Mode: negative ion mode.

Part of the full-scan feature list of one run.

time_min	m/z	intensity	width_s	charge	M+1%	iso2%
16.07	406.272	5.7e1	13	-	-	-
16.07	697.515	4.8e1	5	-	-	-
16.07	494.104	4.2e1	5	-	-	-
16.07	1036.753	1.0e1	5	-	-	-
16.08	889.675	3.4e1	6	-	-	-
16.08	575.458	2.1e1	7	-	-	-
16.08	569.389	1.8e1	3	-	-	-
16.08	491.349	1.3e1	5	-	-	-
16.09	1026.534	4.3e1	6	-	-	-
16.09	832.631	3.0e1	10	-	-	-
16.09	127.874	2.0e1	11	-	-	-
16.09	496.094	1.9e1	6	-	-	-
16.09	249.151	1.5e1	6	-	-	-
16.10	885.662	4.3e1	8	-	-	-
16.10	874.674	3.9e1	6	-	-	-
16.10	461.369	1.8e1	3	-	-	-
16.11	221.840	5.1e1	5	-	-	-
16.11	831.613	4.9e1	5	-	-	-
16.11	1064.761	3.6e1	7	-	-	-
16.11	113.924	3.0e1	9	-	-	-
16.11	141.866	2.0e1	10	-	-	-
16.12	931.673	3.2e1	4	-	-	-
16.12	509.339	2.2e1	4	-	-	-
16.12	926.711	1.9e1	3	-	-	-
16.12	174.831	1.3e1	4	-	-	-
16.13	1007.695	2.0e1	3	-	-	-
16.13	608.182	1.6e1	6	-	-	-
16.13	1026.551	4.2e1	3	1	86	-
16.13	713.503	3.3e1	4	-	-	-
16.13	911.690	2.1e1	4	-	-	-
16.13	681.507	2.1e1	4	-	-	-
16.13	933.664	1.8e1	6	-	-	-
16.14	847.607	3.1e1	8	-	-	-
16.14	886.685	3.1e1	4	-	-	-
16.14	153.873	2.5e1	5	-	-	-
16.14	1013.567	1.9e1	8	-	-	-
16.14	203.834	1.4e1	8	-	-	-
16.15	884.655	3.9e1	9	-	-	-
16.15	407.266	2.8e1	5	-	-	-
16.15	201.801	2.5e1	4	-	-	-
16.15	727.522	2.1e1	3	-	-	-
16.15	222.844	1.5e1	6	-	-	-
16.16	697.500	5.0e1	5	-	-	-
16.16	831.627	4.8e1	8	-	-	-
16.16	812.376	3.5e1	8	-	-	-
16.16	132.868	3.4e1	14	-	-	-
16.17	468.313	3.4e1	4	-	-	-
16.17	466.333	2.9e1	9	-	-	-
16.17	155.865	2.3e1	13	-	-	-
16.17	249.146	1.7e1	2	-	-	-
16.17	1065.788	1.7e1	4	-	-	-
16.17	339.200	1.6e1	6	-	-	-
16.17	953.673	9.6e0	4	-	-	-
16.18	700.516	2.7e1	4	-	-	-
16.18	135.892	1.7e1	6	-	-	-
16.18	118.897	1.4e1	7	-	-	-
16.18	1063.783	4.3e1	9	-	-	-
16.18	779.625	1.7e1	3	-	-	-
16.18	977.614	1.4e1	5	-	-	-
16.18	709.571	1.2e1	3	-	-	-
16.19	606.203	2.7e1	6	-	-	-
16.19	927.710	2.3e1	6	-	-	-
16.20	164.835	5.1e1	5	-	-	-
16.20	737.429	2.0e1	2	-	-	-
16.20	241.793	1.8e1	10	-	-	-
16.20	691.540	1.5e1	4	-	-	-
16.21	485.286	5.0e1	3	-	-	-
16.21	772.404	4.9e1	9	-	-	-
16.21	813.382	2.9e1	5	-	-	-
16.21	705.489	2.5e1	11	-	-	-
16.22	699.519	4.5e1	12	-	-	-
16.22	225.800	1.3e1	4	-	-	-
16.23	846.350	5.6e1	13	-	-	-
16.23	900.692	2.4e1	5	-	-	-
16.23	125.898	1.8e1	7	-	-	-
16.24	889.698	3.6e1	3	-	-	-
16.24	153.869	3.3e1	16	-	-	-
16.24	905.676	2.2e1	5	-	-	-
16.24	775.406	2.7e1	8	-	-	-
16.24	608.196	2.4e1	6	-	-	-
16.24	1029.513	2.4e1	5	-	-	-
16.25	670.519	3.6e1	5	-	-	-
16.25	797.636	1.7e1	6	-	-	-
16.25	480.341	1.1e1	6	-	-	-
16.26	1026.550	4.2e1	4	-	-	-
16.26	321.217	2.1e1	12	-	-	-
16.27	917.677	5.3e1	22	-	-	-
16.27	831.611	4.5e1	5	-	-	-
16.27	886.664	3.5e1	5	-	-	-
16.27	234.823	3.3e1	6	-	-	-
16.27	125.928	2.9e1	19	-	-	-
16.28	844.357	3.6e1	3	-	-	-
16.28	741.457	3.2e1	4	-	-	-
16.28	123.902	2.9e1	19	-	-	-
16.28	713.178	2.5e1	6	-	-	-
16.28	1012.548	2.2e1	7	-	-	-
16.28	151.878	1.8e1	4	-	-	-
16.29	144.924	3.2e1	25	-	-	-
16.29	926.694	2.4e1	5	-	-	-
16.29	135.893	2.2e1	8	-	-	-
16.29	882.644	2.1e1	6	-	-	-
16.29	1079.778	1.9e1	6	-	-	-
16.29	184.867	1.1e1	6	-	-	-
16.30	199.854	3.2e1	9	-	-	-
16.30	293.176	3.0e1	4	-	-	-
16.30	990.580	2.6e1	4	-	-	-
16.30	630.395	2.3e1	5	-	-	-
16.30	1005.749	2.2e1	5	-	-	-
16.30	1062.533	1.5e1	5	-	-	-
16.30	463.309	1.4e1	6	-	-	-
16.30	1031.537	1.2e1	5	-	-	-
16.30	789.542	1.2e1	4	-	-	-
16.31	930.682	3.9e1	8	-	-	-
16.31	466.347	3.4e1	5	-	-	-
16.31	727.512	2.6e1	7	-	-	-
16.31	543.421	2.1e1	7	-	-	-
16.31	158.854	1.6e1	4	-	-	-
16.32	101.931	4.3e1	49	-	-	-
16.32	832.624	2.9e1	3	-	-	-
16.32	844.344	2.9e1	6	-	-	-
16.32	812.385	2.6e1	7	-	-	-
16.32	223.797	1.7e1	5	-	-	-
16.33	406.274	4.7e1	3	-	-	-
16.33	913.664	2.7e1	6	-	-	-
16.33	687.506	2.1e1	5	-	-	-
16.33	914.693	1.7e1	6	-	-	-
16.33	920.458	1.4e1	5	-	-	-
16.34	1063.766	5.7e1	8	-	-	-
16.34	714.496	5.3e1	6	-	-	-
16.34	482.326	4.7e1	7	-	-	-
16.34	682.518	2.3e1	4	-	-	-
16.34	795.624	2.0e1	3	-	-	-
16.34	170.837	1.2e1	4	-	-	-
16.35	1064.787	5.2e1	11	-	-	-
16.35	859.596	1.6e1	5	-	-	-
16.35	1022.741	1.5e1	7	-	-	-
16.35	496.105	1.5e1	3	-	-	-
16.35	899.663	5.1e1	8	-	-	-
16.35	923.653	3.0e1	7	-	-	-
16.35	293.179	2.8e1	5	-	-	-
16.35	225.802	1.9e1	8	-	-	-
16.36	810.365	5.6e1	8	-	-	-
16.36	1026.537	5.5e1	4	-	-	-
16.36	899.675	4.7e1	8	-	-	-
16.36	681.517	3.2e1	5	-	-	-
16.36	1077.774	2.5e1	5	-	-	-
16.36	779.620	2.0e1	10	-	-	-
16.36	945.704	1.8e1	9	-	-	-
16.37	437.333	5.0e1	5	-	-	-
16.37	452.335	4.7e1	12	-	-	-
16.37	144.920	3.0e1	9	-	-	-
16.37	882.656	2.6e1	5	-	-	-
16.37	125.872	1.8e1	6	-	-	-
16.37	977.728	1.5e1	4	-	-	-
16.38	132.866	3.8e1	5	-	-	-
16.38	641.441	3.4e1	7	-	-	-
16.38	1029.534	2.5e1	4	-	-	-
16.38	1078.743	2.4e1	4	-	-	-
16.39	466.341	3.3e1	9	-	-	-
16.39	943.712	2.2e1	4	1	88	-
16.40	1027.561	4.8e1	10	-	-	-
16.40	117.924	4.2e1	12	-	-	-
16.40	468.308	2.8e1	3	-	-	-
16.40	125.901	2.5e1	6	-	-	-
16.40	992.549	2.2e1	8	-	-	-
16.40	135.898	1.9e1	8	-	-	-
16.40	134.864	4.7e1	5	-	-	-
16.40	925.680	4.1e1	4	-	-	-
16.40	927.714	3.4e1	6	-	-	-
16.40	155.870	2.6e1	5	-	-	-
16.40	201.833	1.8e1	6	-	-	-
16.40	781.612	1.7e1	5	-	-	-
16.41	406.271	5.5e1	32	-	-	-
16.41	991.568	2.9e1	6	-	-	-
16.41	141.870	2.0e1	12	-	-	-
16.41	993.729	1.8e1	6	-	-	-
16.41	1042.573	1.6e1	3	-	-	-
16.41	921.686	1.4e1	4	-	-	-
16.41	866.582	1.3e1	5	-	-	-
16.42	565.444	2.5e1	5	-	-	-
16.42	919.675	2.4e1	3	-	-	-
16.42	925.249	2.3e1	5	-	-	-
16.42	178.844	1.6e1	4	-	-	-
16.43	200.859	4.7e1	18	-	-	-
16.43	875.662	3.5e1	9	-	-	-
16.43	176.837	1.7e1	5	-	-	-
16.43	1013.560	1.6e1	6	-	-	-
16.44	325.182	3.5e1	12	-	-	-
16.44	1021.732	3.4e1	6	-	-	-
16.44	595.230	2.6e1	4	-	-	-
16.44	656.150	2.3e1	3	-	-	-
16.45	727.513	4.2e1	5	-	-	-
16.45	468.328	2.8e1	3	-	-	-
16.45	349.244	2.4e1	8	-	-	-
16.45	658.166	2.4e1	5	-	-	-
16.45	861.650	2.1e1	4	-	-	-
16.45	714.192	1.7e1	3	-	-	-
16.46	933.672	3.2e1	4	-	-	-
16.46	693.483	1.5e1	5	-	-	-
16.46	663.214	1.5e1	3	-	-	-
16.46	438.348	2.7e1	4	-	-	-
16.46	1084.740	1.6e1	6	-	-	-
16.46	1023.710	1.5e1	5	-	-	-
16.47	221.841	5.6e1	16	-	-	-
16.47	641.452	4.6e1	7	-	-	-
16.47	686.491	4.6e1	8	-	-	-
16.47	1028.548	3.6e1	7	-	-	-
16.47	700.508	2.8e1	7	-	-	-
16.47	923.676	2.4e1	4	-	-	-
16.47	135.896	2.4e1	13	-	-	-
16.47	264.166	2.3e1	10	-	-	-
16.47	738.331	2.2e1	6	-	-	-
16.47	125.927	2.0e1	5	-	-	-
16.48	485.271	4.1e1	2	-	-	-
16.48	153.869	2.9e1	12	-	-	-
16.48	925.225	2.2e1	5	-	-	-
16.48	739.501	2.1e1	4	-	-	-
16.48	960.683	2.1e1	3	-	-	-
16.48	939.672	1.9e1	4	-	-	-
16.48	321.208	1.8e1	4	-	-	-
16.48	114.934	1.7e1	17	-	-	-
16.48	781.611	1.6e1	3	-	-	-
16.49	123.904	2.5e1	8	-	-	-
16.49	178.836	2.5e1	4	-	-	-
16.49	1177.829	1.4e1	8	-	-	-
16.50	117.925	3.5e1	4	-	-	-
16.50	1019.718	2.5e1	7	-	-	-
16.50	726.585	1.6e1	4	-	-	-
16.51	698.485	4.7e1	5	-	-	-
16.51	1021.748	2.7e1	6	-	-	-
16.51	728.481	2.1e1	4	-	-	-
16.51	919.666	2.9e1	4	-	-	-
16.51	1035.721	2.4e1	4	-	-	-
16.51	1093.802	1.6e1	6	-	-	-
16.52	656.489	4.1e1	5	-	-	-
16.52	549.465	3.3e1	12	-	-	-
16.52	713.169	2.5e1	11	-	-	-
16.52	920.460	1.7e1	5	-	-	-
16.53	164.836	5.4e1	18	-	-	-
16.53	1087.714	1.3e1	6	-	-	-
16.54	875.679	3.3e1	3	-	-	-
16.54	599.411	2.0e1	8	-	-	-
16.54	321.213	2.0e1	4	-	-	-
16.54	723.565	1.5e1	5	-	-	-
16.56	201.801	2.9e1	8	-	-	-
16.56	1066.776	2.1e1	4	-	-	-
16.56	563.430	1.6e1	5	-	-	-
16.57	627.453	4.1e1	8	-	-	-
16.57	831.621	3.9e1	3	1	75	-
16.57	578.190	3.6e1	4	-	-	-
16.57	407.268	2.2e1	3	-	-	-
16.57	925.239	2.1e1	6	-	-	-
16.57	782.635	1.5e1	7	-	-	-
16.57	925.690	5.3e1	4	-	-	-
16.57	927.704	3.9e1	3	-	-	-
16.57	795.585	3.4e1	4	-	-	-
16.57	671.488	3.2e1	4	-	-	-
16.57	199.855	2.3e1	4	-	-	-
16.58	1049.749	5.2e1	11	-	-	-
16.58	926.714	3.8e1	7	-	-	-
16.58	913.668	3.7e1	8	-	-	-
16.58	144.923	3.5e1	14	-	-	-
16.59	918.671	4.9e1	13	-	-	-
16.59	797.591	3.3e1	8	-	-	-
16.59	700.508	3.3e1	5	-	-	-
16.60	485.286	4.9e1	17	-	-	-
16.60	886.676	4.7e1	17	-	-	-
16.60	712.493	4.4e1	6	-	-	-
16.61	727.515	3.6e1	4	-	-	-
16.61	123.902	2.9e1	10	-	-	-
16.61	136.861	2.3e1	16	-	-	-
16.61	936.687	2.3e1	5	-	-	-
16.61	1020.716	2.2e1	3	-	-	-
16.61	223.795	2.1e1	5	-	-	-
16.61	833.651	1.6e1	5	-	-	-
16.62	932.672	3.6e1	2	-	-	-
16.62	937.689	2.8e1	4	-	-	-
16.62	1022.720	3.9e1	5	-	-	-
16.62	293.178	2.9e1	10	-	-	-
16.62	234.821	2.2e1	9	-	-	-
16.62	799.625	2.0e1	6	-	-	-
16.62	1177.837	1.5e1	4	-	-	-
16.63	795.600	3.5e1	6	-	-	-
16.63	677.516	1.6e1	4	-	-	-
16.64	134.863	5.8e1	6	-	-	-
16.64	349.237	2.8e1	8	-	-	-
16.64	897.678	2.7e1	3	-	-	-
16.64	920.681	2.4e1	4	-	-	-
16.64	863.607	2.2e1	4	-	-	-
16.65	1005.702	4.8e1	6	-	-	-
16.65	911.662	4.4e1	8	-	-	-
16.65	773.547	4.1e1	4	-	-	-
16.65	1091.769	2.8e1	6	-	-	-
16.65	940.669	2.4e1	5	-	-	-
16.66	805.621	4.1e1	4	-	-	-
16.66	846.626	3.6e1	11	-	-	-
16.66	543.429	1.9e1	5	-	-	-
16.66	339.204	1.8e1	5	-	-	-
16.66	1097.747	1.7e1	4	-	-	-
16.67	872.661	4.5e1	7	-	-	-
16.67	945.692	4.0e1	5	-	-	-
16.67	1023.709	3.1e1	4	-	-	-
16.67	835.628	2.1e1	7	-	-	-
16.68	627.442	4.3e1	9	-	-	-
16.68	641.450	3.1e1	5	-	-	-
16.68	1047.783	2.2e1	6	-	-	-
16.68	956.684	1.7e1	4	-	-	-
16.68	831.625	4.5e1	8	-	-	-
16.68	1107.787	3.1e1	6	1	42	-
16.68	909.686	2.3e1	7	-	-	-
16.69	1035.746	4.5e1	5	-	-	-
16.70	847.610	3.4e1	6	-	-	-
16.70	1008.724	3.0e1	3	-	-	-
16.70	1037.769	3.0e1	5	-	-	-
16.70	819.617	2.6e1	5	-	-	-
16.70	725.539	2.6e1	5	-	-	-
16.70	984.651	1.8e1	3	-	-	-
16.70	742.494	1.6e1	4	-	-	-
16.71	479.328	4.6e1	6	-	-	-
16.71	325.183	3.2e1	8	-	-	-
16.71	891.655	2.8e1	4	-	-	-
16.71	797.587	2.7e1	4	-	-	-
16.71	483.328	2.1e1	3	-	-	-
16.72	437.338	5.6e1	14	-	-	-
16.72	563.444	4.7e1	5	-	-	-
16.72	101.932	4.4e1	3	-	-	-
16.72	911.676	3.7e1	4	-	-	-
16.72	801.593	3.6e1	9	-	-	-
16.72	977.725	3.0e1	5	-	-	-
16.72	796.597	2.7e1	8	-	-	-
16.72	981.714	2.2e1	4	-	-	-
16.72	123.904	2.2e1	5	-	-	-
16.73	958.726	3.8e1	4	-	-	-
16.73	921.651	3.4e1	3	-	-	-
16.73	747.565	2.8e1	9	-	-	-
16.73	136.989	2.0e1	4	-	-	-
16.73	938.698	1.9e1	4	-	-	-
16.73	423.329	5.5e1	5	-	-	-
16.73	695.507	3.7e1	4	-	-	-
16.73	510.330	2.8e1	5	-	-	-
16.73	848.621	2.1e1	3	-	-	-
16.74	717.529	3.0e1	4	-	-	-
16.74	153.869	2.0e1	6	-	-	-
16.75	790.552	4.8e1	7	-	-	-
16.75	933.675	3.7e1	13	-	-	-
16.75	199.851	2.3e1	7	-	-	-
16.75	898.665	2.0e1	10	-	-	-
16.75	528.442	1.9e1	3	-	-	-
16.75	735.529	1.4e1	3	-	-	-
16.76	1021.731	5.7e1	6	-	-	-
16.76	932.683	4.1e1	10	-	-	-
16.76	135.894	3.8e1	13	-	-	-
16.76	1033.739	2.6e1	6	-	-	-
16.76	1122.856	2.2e1	5	-	-	-
16.76	1180.865	1.9e1	5	-	-	-
16.76	178.843	1.7e1	4	-	-	-
16.77	468.328	4.8e1	5	-	-	-
16.77	911.657	4.6e1	5	-	-	-
16.77	795.600	4.1e1	4	-	-	-
16.77	695.533	4.0e1	8	-	-	-
16.77	164.838	2.9e1	4	-	-	-
16.77	907.656	2.7e1	7	-	-	-
16.77	925.223	2.5e1	9	-	-	-
16.78	628.446	2.1e1	5	-	-	-
16.78	822.630	1.6e1	4	-	-	-
16.79	672.513	5.4e1	4	-	-	-
16.79	693.517	5.2e1	4	-	-	-
16.79	686.504	3.8e1	6	-	-	-
16.79	773.563	2.5e1	5	-	-	-
16.79	753.593	2.5e1	6	-	-	-
16.79	714.493	5.4e1	5	-	-	-
16.79	884.651	5.2e1	8	-	-	-
16.79	944.699	4.1e1	9	-	-	-
16.79	977.699	3.0e1	4	-	-	-
16.79	1105.787	2.9e1	9	-	-	-
16.79	741.501	2.7e1	4	-	-	-
16.79	585.385	2.5e1	6	-	-	-
16.79	537.395	1.8e1	4	-	-	-
16.80	144.920	2.8e1	3	-	-	-
16.80	625.450	2.4e1	4	-	-	-
16.81	693.528	4.8e1	4	-	-	-
16.81	937.667	3.9e1	17	-	-	-
16.81	1008.744	3.2e1	8	-	-	-
16.81	339.200	1.4e1	5	-	-	-
16.82	890.685	3.6e1	12	-	-	-
16.82	921.669	3.1e1	6	-	-	-
16.82	1133.789	2.6e1	11	-	-	-
16.83	911.683	4.3e1	3	-	-	-
16.83	482.328	3.4e1	10	-	-	-
16.83	781.611	3.0e1	3	-	-	-
16.83	1095.778	2.9e1	5	-	-	-
16.83	293.173	2.6e1	7	-	-	-
16.83	1097.787	2.5e1	4	-	-	-
16.84	1020.718	3.5e1	3	-	-	-
16.84	542.429	3.4e1	6	-	-	-
16.84	934.675	3.2e1	5	-	-	-
16.84	830.605	2.9e1	3	-	-	-
16.84	745.576	2.0e1	3	-	-	-
16.84	1007.727	5.2e1	7	-	-	-
16.84	681.515	4.7e1	6	-	-	-
